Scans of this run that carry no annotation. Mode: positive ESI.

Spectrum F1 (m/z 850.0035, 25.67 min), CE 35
MAJOR: 829.2138.

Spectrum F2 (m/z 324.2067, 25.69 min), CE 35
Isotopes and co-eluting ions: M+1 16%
MAJOR: 268.2348. MINOR: 278.9073,212.1198.

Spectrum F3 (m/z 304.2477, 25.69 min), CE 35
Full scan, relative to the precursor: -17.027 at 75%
MAJOR: 286.7651,262.9144. MINOR: 199.0769,285.8791,280.7960,258.9825,223.1231.

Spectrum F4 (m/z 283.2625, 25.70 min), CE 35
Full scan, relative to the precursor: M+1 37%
MAJOR: 265.2158,247.2761,135.0330,149.0679,95.0458. MINOR: 109.0873,267.0082,163.1268,120.9762,123.0576,241.0634,177.1225,137.1227,81.0274.

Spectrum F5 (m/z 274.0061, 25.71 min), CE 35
MAJOR: 268.3041,256.1367,255.3003,215.1952,177.2163,229.2366,191.2032,217.2583,145.1466,232.8457,163.1163,228.1760,175.2261,203.2080.

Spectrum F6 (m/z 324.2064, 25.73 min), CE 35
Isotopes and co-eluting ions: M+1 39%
MAJOR: 268.1033. MINOR: 278.9587,212.0889.

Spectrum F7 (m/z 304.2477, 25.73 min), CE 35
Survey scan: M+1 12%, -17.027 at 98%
MAJOR: 286.8724,286.1234. MINOR: 263.0133,199.1208,280.7179,258.0400,262.2818,244.8761,165.1843.

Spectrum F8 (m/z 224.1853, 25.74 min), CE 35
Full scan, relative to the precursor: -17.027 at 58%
MAJOR: 206.9846,182.9537,208.0358. MINOR: 178.0737,204.0889,210.1926.

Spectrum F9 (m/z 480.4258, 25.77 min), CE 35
MAJOR: 433.8162,462.0073,462.7159,417.0584,435.0067,439.3192,400.7071,195.1787,421.0297. MINOR: 463.3731.

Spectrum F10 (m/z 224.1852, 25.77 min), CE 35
MAJOR: 207.0750,182.8950,208.0449. MINOR: 206.2213,164.8505,200.8798,177.9904,204.1076.

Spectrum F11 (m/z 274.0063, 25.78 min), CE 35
MAJOR: 232.7951,149.1593,204.1981,256.2265,255.2173,257.0526,163.0121,238.9498,230.1487,159.9875,202.9726,137.1301,134.9656,238.1469.

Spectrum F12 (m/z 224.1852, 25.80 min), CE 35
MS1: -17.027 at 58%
MAJOR: 207.0515,182.8715,208.0483. MINOR: 206.0826,200.8835,178.0139,203.8392,179.0098,165.0858.

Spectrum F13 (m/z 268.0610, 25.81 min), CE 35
MAJOR: 250.1230,226.9535,252.0615,123.0611,223.2335. MINOR: 221.9607,231.1558,239.9912,99.0958,81.0162,244.8783,136.0427,82.9582,252.8069.

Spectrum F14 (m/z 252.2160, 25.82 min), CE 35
MAJOR: 207.1862,234.0900,210.9698. MINOR: 228.8358,235.7301,135.9917,196.1982,224.2269,150.8570,234.9389,213.1535,216.1090,175.0401,190.8460.

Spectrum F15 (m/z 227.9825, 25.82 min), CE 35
MAJOR: 186.9281. MINOR: 209.1013,191.1758,210.0664.

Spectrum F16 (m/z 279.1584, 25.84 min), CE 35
MAJOR: 204.8652,148.9402,237.8728. MINOR: 261.0132,233.0520,166.9488,243.2983,203.1968,236.7686.

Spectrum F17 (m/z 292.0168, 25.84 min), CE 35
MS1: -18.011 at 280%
MAJOR: 250.8639,274.1718,273.2419,245.1475,171.1318,263.1876,193.9800,167.0072,248.9892,119.9570,221.2516. MINOR: 246.1681,248.2908,120.9119.

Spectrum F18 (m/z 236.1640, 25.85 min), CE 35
MAJOR: 165.9870. MINOR: 151.0677,221.1742.

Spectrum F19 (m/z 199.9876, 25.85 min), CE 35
MAJOR: 158.9301,182.9684. MINOR: 182.0368,111.0052,83.0024,81.0401,97.0229,84.0094,68.9758,108.0567,111.8966,181.1123,164.1243,122.1308.

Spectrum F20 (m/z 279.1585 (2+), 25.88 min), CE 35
MAJOR: 204.8526,149.0343,237.8495. MINOR: 204.1469,261.1027,167.0308,243.1030,223.0147,235.3250,166.3558.

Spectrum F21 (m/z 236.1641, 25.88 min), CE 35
MAJOR: 166.0134. MINOR: 151.0522,221.1288.

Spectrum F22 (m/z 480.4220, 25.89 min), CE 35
MAJOR: 461.8523,463.0452,439.0674,392.8900,464.9381,434.1738. MINOR: 411.6701,460.1360.

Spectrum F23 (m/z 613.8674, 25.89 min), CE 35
MAJOR: 534.6231,572.2430.

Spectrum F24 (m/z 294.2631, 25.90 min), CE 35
MAJOR: 248.9762. MINOR: 276.0478,252.8173,173.1448.

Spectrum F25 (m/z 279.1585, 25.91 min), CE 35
MAJOR: 204.8944,148.9778. MINOR: 237.7818,166.9920,261.1793,237.0137,232.9824.

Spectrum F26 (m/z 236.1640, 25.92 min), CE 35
MAJOR: 165.9509. MINOR: 151.0376,221.1302.

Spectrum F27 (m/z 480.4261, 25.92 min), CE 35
MAJOR: 466.1905,462.3578,457.7074,392.4798,434.1635. MINOR: 241.9226,293.3418,463.0107,443.7520,419.7811.

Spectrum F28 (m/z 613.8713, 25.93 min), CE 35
MAJOR: 484.0492,532.2109,552.5029,577.6319,481.8770,357.9941,359.2295.

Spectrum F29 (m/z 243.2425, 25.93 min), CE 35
MAJOR: 225.1304,198.1832,201.9078,200.8093. MINOR: 170.9346,183.0878,225.8527,126.9269,135.1185,196.9552,158.9878,193.2387,212.9825,108.8424.

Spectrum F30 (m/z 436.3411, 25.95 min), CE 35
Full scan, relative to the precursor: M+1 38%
MAJOR: 391.1133. MINOR: 149.0194,372.9442.

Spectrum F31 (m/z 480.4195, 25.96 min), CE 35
MAJOR: 471.7917,439.2122,462.9008,438.4023,461.9639,274.3376,354.8544.

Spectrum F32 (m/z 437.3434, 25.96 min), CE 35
MAJOR: 392.3105,391.7086. MINOR: 396.1813,419.8380,148.9283,362.3995,338.9797,421.0673,418.9059,267.0625,286.9750,401.0106,395.0923.

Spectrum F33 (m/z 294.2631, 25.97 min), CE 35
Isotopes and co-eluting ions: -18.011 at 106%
MAJOR: 249.0426. MINOR: 252.8237,276.0039,172.7976.

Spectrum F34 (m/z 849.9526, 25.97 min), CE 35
MAJOR: 831.7687,681.6958.

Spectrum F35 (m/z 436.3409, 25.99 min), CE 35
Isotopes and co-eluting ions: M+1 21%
MAJOR: 391.1499. MINOR: 390.4797,148.9704,417.8241.

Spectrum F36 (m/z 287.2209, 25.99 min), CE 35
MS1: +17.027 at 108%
MAJOR: 269.2177,271.0530,174.9524,272.0614,198.9953,224.8834. MINOR: 92.9563,227.1516,223.1198,273.1133,120.8387,227.9661,124.9957,254.1704.

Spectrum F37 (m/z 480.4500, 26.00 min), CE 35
MAJOR: 462.5617,434.9565,405.1222,375.1815,296.7639,444.1465.

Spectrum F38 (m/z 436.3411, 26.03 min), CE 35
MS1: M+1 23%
MAJOR: 390.9781. MINOR: 390.3643,148.9834.

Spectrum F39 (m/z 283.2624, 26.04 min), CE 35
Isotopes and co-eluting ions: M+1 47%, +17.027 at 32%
MAJOR: 265.2162,247.2229,95.0145,135.0298. MINOR: 109.1022,237.0444,241.1605,121.0906,267.1766,96.9544,191.1416,169.0288,149.1660,163.2112.

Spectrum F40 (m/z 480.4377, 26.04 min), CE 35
MAJOR: 450.0000,462.0106,463.8940,439.7235,448.1149,439.0102,443.7671,462.7584,468.5364.

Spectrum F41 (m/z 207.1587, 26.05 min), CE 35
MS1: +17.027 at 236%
MAJOR: 151.0686,133.0998,145.0741,89.0102. MINOR: 189.0985,107.0646,118.9143,165.8354,101.0444.

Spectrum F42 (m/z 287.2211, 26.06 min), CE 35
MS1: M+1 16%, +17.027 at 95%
MAJOR: 269.3378,270.9308,174.9877,199.0820,225.0028,222.9546,272.8818,162.9169,245.0026. MINOR: 124.9465,211.2627,231.2116,245.8942,259.2943.

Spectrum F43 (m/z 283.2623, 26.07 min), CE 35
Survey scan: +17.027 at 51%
MAJOR: 265.2164,247.2304,135.1510,94.9820,109.0598. MINOR: 149.0940,163.1646,241.2632,120.9937,267.0939,123.0839,213.1844,165.0678,137.1136.

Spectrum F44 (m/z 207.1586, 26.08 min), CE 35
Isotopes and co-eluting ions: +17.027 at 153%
MAJOR: 151.0889,132.9764,145.0567,88.9193. MINOR: 188.9815,107.0056,123.0465,165.9431,163.1074.

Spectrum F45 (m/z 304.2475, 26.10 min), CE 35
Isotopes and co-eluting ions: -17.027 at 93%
MAJOR: 287.1044,262.8951,199.0381. MINOR: 263.7598,287.9975,160.8033,261.8946,268.0800,282.9391,241.0842,228.1947,107.9028,240.1393,275.3271.

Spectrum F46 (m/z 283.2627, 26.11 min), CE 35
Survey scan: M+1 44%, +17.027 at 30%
MAJOR: 265.1631,247.2217,135.0619,149.1636. MINOR: 95.0296,241.1029,266.9078,121.0361,163.1535,237.1041,177.1964,165.0050,191.2059,122.9756.

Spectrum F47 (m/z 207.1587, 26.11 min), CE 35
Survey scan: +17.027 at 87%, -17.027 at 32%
MAJOR: 151.0070,132.9577,144.9347,89.0056. MINOR: 189.0968,161.0560,191.0062,165.9124,165.1003,118.9701.

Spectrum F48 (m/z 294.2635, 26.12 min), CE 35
MAJOR: 249.1053. MINOR: 276.1343,230.9525.

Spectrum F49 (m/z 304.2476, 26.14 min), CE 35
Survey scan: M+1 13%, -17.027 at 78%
MAJOR: 286.7481,262.8099. MINOR: 285.8458,198.9635,280.8320,258.0767,263.9882,281.9324,259.2020,99.0571.

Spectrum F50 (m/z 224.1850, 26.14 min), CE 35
MAJOR: 207.0068,182.9691,207.9783. MINOR: 200.9310,164.9985,205.9243,177.8997,204.0382,210.0856.

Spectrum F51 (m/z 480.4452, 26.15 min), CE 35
MAJOR: 465.1488,461.7487,462.9238,354.2466,434.9175,418.1245,444.1159,425.1237,436.9952,373.1535,433.9431,282.1918,343.1647.

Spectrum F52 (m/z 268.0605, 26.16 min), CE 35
MAJOR: 250.0320,226.8432,249.2782. MINOR: 223.2006,251.0185,252.0219,123.0920,195.7935,240.1074,211.1944,225.2763,111.0323,94.9809,231.8848.

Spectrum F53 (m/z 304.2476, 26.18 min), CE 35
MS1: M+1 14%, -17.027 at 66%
MAJOR: 286.3051,286.9894,262.9061,199.1063. MINOR: 288.0070,241.0497,273.9751,218.8680,216.1452,269.1992,294.7693,263.8918,183.0859,276.1598.

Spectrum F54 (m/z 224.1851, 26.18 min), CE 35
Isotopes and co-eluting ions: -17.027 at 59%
MAJOR: 207.1024,182.9838,208.0427. MINOR: 206.0522,177.9932,200.8809,165.0238.

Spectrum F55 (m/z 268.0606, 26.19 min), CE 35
MAJOR: 249.9999,226.9870,249.2606,212.1328,223.1238,96.9901,169.0921,251.9702. MINOR: 136.1331,137.0568,225.0738,94.8960,253.0061,244.7833.

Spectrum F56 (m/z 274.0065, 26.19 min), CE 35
MAJOR: 232.8697,256.1292,176.9979,149.1442,191.1367,174.0725,201.1885,255.2597,119.1002,203.2148,231.0838,163.1006,189.1876,78.9486.

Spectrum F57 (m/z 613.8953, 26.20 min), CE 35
MAJOR: 570.0534,282.9975,568.1011,554.3612.

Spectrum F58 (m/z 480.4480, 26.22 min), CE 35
MAJOR: 462.4428,253.3137,439.1689,433.8128,391.0835,439.9692,452.0506,464.0641,478.5517,247.0038. MINOR: 435.9660,463.1690.

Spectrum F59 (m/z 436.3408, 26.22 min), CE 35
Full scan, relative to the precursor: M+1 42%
MAJOR: 391.9759. MINOR: 390.6953,395.8619,267.2634,167.0488,418.6584,150.0451,290.8618.

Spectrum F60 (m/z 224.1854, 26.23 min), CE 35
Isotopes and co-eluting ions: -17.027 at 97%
MAJOR: 207.1161,182.9073,208.0567. MINOR: 206.0827,200.7945,165.0829,178.1037,204.0819,210.0941.

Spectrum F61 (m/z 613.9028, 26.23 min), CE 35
MAJOR: 545.6518,595.9192,597.1608.

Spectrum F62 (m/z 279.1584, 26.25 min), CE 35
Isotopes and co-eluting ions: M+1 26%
MAJOR: 204.8370,148.9217. MINOR: 237.8420,261.1125,166.9157,232.9886,243.2086,221.1370.

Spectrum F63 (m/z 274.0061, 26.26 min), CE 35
MAJOR: 217.2662,256.1608,201.2096,162.9436,177.1000,228.0804,232.8478,151.1164,189.0033,188.1302,231.1884,203.1163,230.1960,214.9568.

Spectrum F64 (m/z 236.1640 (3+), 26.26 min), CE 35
MAJOR: 165.9863. MINOR: 151.0202,221.1693,180.0383.

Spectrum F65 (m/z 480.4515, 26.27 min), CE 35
MAJOR: 461.9928,462.8404,439.5403,436.8767,382.1644,284.9861,434.0931,305.8787. MINOR: 457.3750,453.0239.

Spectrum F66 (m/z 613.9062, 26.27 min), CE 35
MAJOR: 595.8771,573.2683,554.8442,277.3234,481.4753. MINOR: 566.7695.

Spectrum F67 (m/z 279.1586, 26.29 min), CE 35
MAJOR: 204.8558,148.9809. MINOR: 261.1196,237.9955,166.8289,232.9436,243.2946,203.0309,221.1988.

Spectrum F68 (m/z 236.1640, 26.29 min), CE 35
MAJOR: 166.0203. MINOR: 150.9664,221.0692.

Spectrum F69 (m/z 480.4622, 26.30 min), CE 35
MAJOR: 333.0118,390.6802,434.0218,462.1661,463.2058,468.6623,418.6838,399.9481,417.7503,338.7992,438.7110. MINOR: 420.9818.

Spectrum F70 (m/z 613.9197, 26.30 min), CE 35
MAJOR: 596.5234,281.0032,581.3668,586.1377.

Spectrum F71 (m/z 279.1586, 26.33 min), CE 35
MAJOR: 204.8474,149.0571. MINOR: 237.9543,261.1133,167.0141.

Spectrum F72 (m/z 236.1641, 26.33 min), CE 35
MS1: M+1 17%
MAJOR: 166.0044. MINOR: 151.0348,221.0114.

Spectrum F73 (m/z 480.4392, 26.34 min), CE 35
MAJOR: 462.0769,452.9868,457.9838,439.0338,445.3949,463.3990,337.9986,378.8087,441.8192. MINOR: 371.0612,436.7513,408.1776.

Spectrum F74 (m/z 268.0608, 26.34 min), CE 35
MAJOR: 249.8383,227.0893. MINOR: 251.1846,252.1893,95.1271,97.0487,81.0394,82.9294,223.0437,211.0194,109.0826,224.9935,136.1217,137.1768.

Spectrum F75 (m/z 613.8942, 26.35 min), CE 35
MAJOR: 567.9734,597.3959,411.2060,603.5217.

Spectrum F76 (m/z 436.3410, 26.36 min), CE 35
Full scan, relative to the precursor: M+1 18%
MAJOR: 390.9560. MINOR: 279.0595,148.9841.

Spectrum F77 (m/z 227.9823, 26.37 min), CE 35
MAJOR: 186.9674. MINOR: 210.0129,209.2279,191.1955.

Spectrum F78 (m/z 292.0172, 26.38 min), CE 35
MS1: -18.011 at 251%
MAJOR: 273.1931,274.0641,246.2870,247.0479,142.8396,249.0877,179.1902,234.2084. MINOR: 119.0335,276.9756,193.0327,203.0983,121.0915,275.9137.

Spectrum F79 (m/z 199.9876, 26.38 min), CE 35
MAJOR: 158.9511,183.0924. MINOR: 182.1635,181.1905,97.0674,82.9910,111.0546,83.9610,94.0300,97.9335,163.0709,69.0204,81.0392,111.9983.

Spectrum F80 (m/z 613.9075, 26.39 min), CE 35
MAJOR: 560.1917,572.1782,595.9047,566.9965,356.1662.

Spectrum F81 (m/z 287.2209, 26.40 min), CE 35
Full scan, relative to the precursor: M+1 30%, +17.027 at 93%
MAJOR: 270.9752,268.9843,225.0724,174.8146,186.9787,269.8584,189.0201,177.0329,271.9940,158.9901,111.0056,241.2028. MINOR: 161.0524,191.1148.

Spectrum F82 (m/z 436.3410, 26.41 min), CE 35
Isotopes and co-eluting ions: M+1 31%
MAJOR: 391.0050. MINOR: 149.0377.

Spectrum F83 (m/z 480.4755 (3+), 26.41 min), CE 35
MAJOR: 461.8828,463.2779,422.3034,438.6855,327.0831,433.6911,651.3552,439.8660,380.9935,453.0560,437.0617.

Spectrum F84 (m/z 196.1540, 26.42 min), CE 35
MAJOR: 154.9625,151.0157,139.1125,177.9497. MINOR: 179.0699,161.0983,152.0121,137.8362,89.0088,134.0436,81.0981,133.0332,121.0478,94.1281.

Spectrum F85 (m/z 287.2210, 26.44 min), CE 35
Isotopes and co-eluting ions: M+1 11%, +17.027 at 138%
MAJOR: 270.9858,269.1506,174.9873,224.9028,245.8051,272.0187. MINOR: 215.1368,270.0824,230.9861,273.0768,145.0155,258.9169,199.1701,161.2106.

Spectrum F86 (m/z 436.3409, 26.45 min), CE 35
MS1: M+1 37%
MAJOR: 390.9221. MINOR: 148.9890.

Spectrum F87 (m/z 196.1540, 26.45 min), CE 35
MAJOR: 154.8412,178.1110,151.0533,139.0051. MINOR: 138.0620,172.8977,151.9643,178.9607,89.9833,168.0736,136.9003,119.0714,180.1050,83.0591.

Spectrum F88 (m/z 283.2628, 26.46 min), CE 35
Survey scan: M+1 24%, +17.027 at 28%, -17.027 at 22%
MAJOR: 265.2061,247.2702,134.9813,94.9664. MINOR: 109.0722,121.0486,149.0881,241.2129,242.0240,267.0934,122.9949,237.1299,165.0388,163.0583.

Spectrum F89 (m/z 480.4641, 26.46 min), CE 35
MAJOR: 461.7732,407.4306,195.0935,439.8806,254.7622,388.1387,451.9751,433.9297,452.6712.

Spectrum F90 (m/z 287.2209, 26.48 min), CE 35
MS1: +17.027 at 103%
MAJOR: 270.7684,175.0064,224.9792,231.2353,125.0793,273.0227,271.9056,186.9857,227.2707,245.1608,259.0993,163.0526,245.9427,280.1037.

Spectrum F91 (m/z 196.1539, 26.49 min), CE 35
MAJOR: 154.8896,150.9874,178.0260,139.0382,137.9454. MINOR: 179.1399,151.9074,150.1969,183.1311,83.9111,175.9490,136.9463,95.0368,132.0924.

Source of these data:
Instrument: LTQ-FT (Thermo Fisher Scientific)
This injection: blank injection
Data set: LC-MS analysis of parsley
